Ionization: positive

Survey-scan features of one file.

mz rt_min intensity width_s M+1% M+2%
123.040 10.69 1.4e4 15 - -
392.814 10.69 1.0e4 8 13 -
272.933 10.69 7.1e3 10 - -
167.549 10.69 4.0e3 24 - -
89.940 10.70 3.9e3 9 - -
56.966 10.70 3.8e3 13 - -
273.951 10.71 6.0e3 5 - -
156.040 10.71 5.9e3 9 20 -
297.875 10.71 7.3e3 13 30 -
131.969 10.72 7.3e3 8 - -
167.012 10.73 2.0e4 19 - -
278.894 10.73 4.6e3 3 - -
171.992 10.74 1.3e4 21 - -
185.115 10.74 4.2e3 19 - -
236.939 10.75 8.5e3 22 - -
148.976 10.77 5.6e3 17 - -
236.942 10.78 7.2e3 2 - -
273.951 10.79 5.3e3 3 - -
302.925 10.82 6.1e3 22 - -
261.898 10.84 4.2e3 6 - -
318.898 10.87 7.6e3 25 - -
199.976 10.87 3.7e3 27 - -
218.974 10.88 1.1e4 30 - -
115.978 10.88 4.1e3 14 - -
111.969 10.92 9.4e3 26 - -
273.955 10.92 6.5e3 4 - -
261.898 10.92 4.2e3 12 - -
166.469 10.93 3.8e3 29 - -
155.993 10.93 4.0e3 4 - -
234.949 10.94 5.5e3 3 - -
247.894 10.94 3.8e3 3 - -
114.074 10.94 8.4e3 18 - -
273.951 10.95 7.1e3 7 - -
234.946 10.95 6.0e3 3 - -
336.909 10.95 3.8e3 32 - -
287.888 10.97 1.7e4 26 - -
334.870 10.97 5.3e3 24 - -
155.990 10.97 4.2e3 4 - -
260.925 10.99 4.9e3 1 - -
323.878 10.99 4.2e3 34 - -
145.955 10.99 4.7e3 31 - -
88.954 11.00 1.9e4 2 - -
364.362 11.00 1.7e4 3 - -
198.941 11.00 1.3e4 1 - -
194.153 11.00 1.1e4 25 - -
88.022 11.00 8.4e3 1 - -
350.835 11.00 8.1e3 2 - -
280.096 11.00 7.9e3 1 - -
77.037 11.00 6.8e3 1 - -
200.995 11.01 1.0e4 35 - -
307.904 11.01 4.7e3 50 - -
186.956 11.01 3.8e3 20 - -
259.892 11.02 6.5e3 3 - -
236.939 11.04 6.8e3 38 - -
142.972 11.04 9.8e3 3 - -
260.925 11.05 4.0e3 13 - -
142.081 11.07 5.0e3 23 - -
234.946 11.08 4.8e3 6 - -
142.965 11.09 9.6e3 1 - -
261.895 11.09 3.7e3 5 - -
305.901 11.10 4.3e3 33 - -
142.969 11.12 9.3e3 2 - -
259.892 11.14 5.6e3 1 - -
259.895 11.15 5.1e3 13 - -
195.963 11.15 3.8e3 2 - -
259.892 11.18 4.5e3 5 - -
195.962 11.23 4.0e3 4 - -
195.958 11.24 4.3e3 35 - -
298.045 11.35 5.3e3 3 - -
156.040 11.35 4.1e3 3 22 -
218.974 11.44 4.8e3 18 - -
219.896 11.45 3.8e3 25 - -
273.951 11.48 1.1e4 32 - -
77.039 11.50 1.4e4 1 - -
198.941 11.50 1.3e4 1 - -
299.049 11.50 1.2e4 3 - -
194.152 11.50 8.5e3 32 - -
350.835 11.50 8.3e3 2 - -
231.909 11.50 8.3e3 2 - -
88.023 11.50 8.2e3 1 - -
368.847 11.50 5.7e3 1 - -
280.100 11.50 4.8e3 2 - -
271.916 11.55 8.2e3 3 - -
173.000 11.56 5.2e3 14 - -
195.958 11.56 3.9e3 15 - -
271.913 11.62 7.5e3 10 - -
195.962 11.63 3.7e3 4 - -
271.916 11.70 7.0e3 3 - -
218.974 11.74 4.0e3 7 - -
271.916 11.78 6.5e3 3 - -
273.951 11.80 1.1e4 14 - -
218.151 11.81 1.3e4 57 15 -
271.913 11.83 6.2e3 2 - -
273.955 11.84 1.1e4 6 - -
257.975 11.88 4.5e3 25 - -
273.951 11.89 1.1e4 2 - -
156.041 11.89 4.9e3 35 - -
231.907 11.90 3.7e3 8 - -
257.979 11.91 4.6e3 2 - -
158.027 11.95 2.2e4 79 - -
236.939 11.96 4.7e3 2 - -
